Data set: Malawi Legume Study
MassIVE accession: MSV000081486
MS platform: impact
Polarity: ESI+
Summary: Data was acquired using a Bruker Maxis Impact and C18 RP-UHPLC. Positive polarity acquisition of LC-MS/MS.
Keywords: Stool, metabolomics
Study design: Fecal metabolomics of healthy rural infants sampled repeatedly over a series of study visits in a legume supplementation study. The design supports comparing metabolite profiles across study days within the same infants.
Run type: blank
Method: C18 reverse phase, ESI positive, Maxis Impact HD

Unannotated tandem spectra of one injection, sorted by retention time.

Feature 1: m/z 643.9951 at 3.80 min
641.002:100 352.955:24 460.960:23 602.003:23 522.004:22 602.035:22 473.134:20 332.219:19 582.027:19 353.032:19 622.023:18 227.001:18 409.239:18 641.494:16

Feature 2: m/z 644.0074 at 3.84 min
644.009:100 641.007:12 602.020:10 641.241:4 641.509:4 622.024:3 400.796:3 459.155:3 541.995:2 584.962:2 618.977:2 485.001:2 608.008:2 95.032:2

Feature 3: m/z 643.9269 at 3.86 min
602.017:100 641.011:90 331.958:48 641.514:41 147.954:40 99.092:39 155.114:39 348.090:38 623.279:35 559.013:34 580.911:34 331.237:32 543.570:32 594.679:31

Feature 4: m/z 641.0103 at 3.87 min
641.003:100 602.028:21 582.017:11 120.078:9 562.016:8 518.002:7 622.019:7 637.964:7 430.512:7 458.882:7 330.986:7 358.939:7 546.103:7 456.691:7

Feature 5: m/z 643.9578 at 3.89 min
641.005:100 373.963:58 538.031:33 582.403:30 263.946:28 578.692:27 554.983:25 577.411:25 294.018:25 357.998:25 641.502:24 614.053:23 478.094:23 231.059:22

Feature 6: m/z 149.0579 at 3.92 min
149.061:100 105.034:10 132.102:9 130.090:8 128.019:7 132.001:7 105.962:5

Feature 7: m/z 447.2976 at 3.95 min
447.292:100 445.276:21 264.141:17 208.055:13 124.990:11 381.053:11 397.168:11 339.752:9 120.983:9 388.960:9 426.879:9 170.988:8 84.081:8 314.125:8

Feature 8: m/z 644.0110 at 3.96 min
644.014:100 641.006:24 602.023:17 641.499:8 622.027:6 603.030:6 519.619:5 75.924:4 256.100:4 447.385:4 625.467:4 641.997:4 390.165:4 94.030:3

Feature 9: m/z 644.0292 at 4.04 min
602.026:100 641.000:100 641.500:43 102.055:36 433.172:36 312.945:33 349.427:33 351.013:33 207.019:31 494.334:31 616.907:31 213.150:30 435.951:30 580.104:30

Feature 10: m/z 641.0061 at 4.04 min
640.999:100 602.023:41 286.931:26 520.005:24 582.011:23 601.433:21 622.024:21 283.106:18 346.960:18 484.780:18 404.465:17 476.901:17 182.973:16 468.918:16

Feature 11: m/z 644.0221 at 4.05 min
641.011:100 602.022:91 602.706:26 426.124:24 547.994:24 331.130:23 414.744:19 384.955:19 173.090:18 325.970:18 329.924:17 641.549:17 641.982:17 457.237:17

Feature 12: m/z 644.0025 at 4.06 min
641.001:100 602.023:60 641.506:35 456.745:16 261.839:15 582.016:15 195.067:14 267.972:14 552.986:14 620.465:14 84.048:13 188.923:13 308.713:12 459.038:12
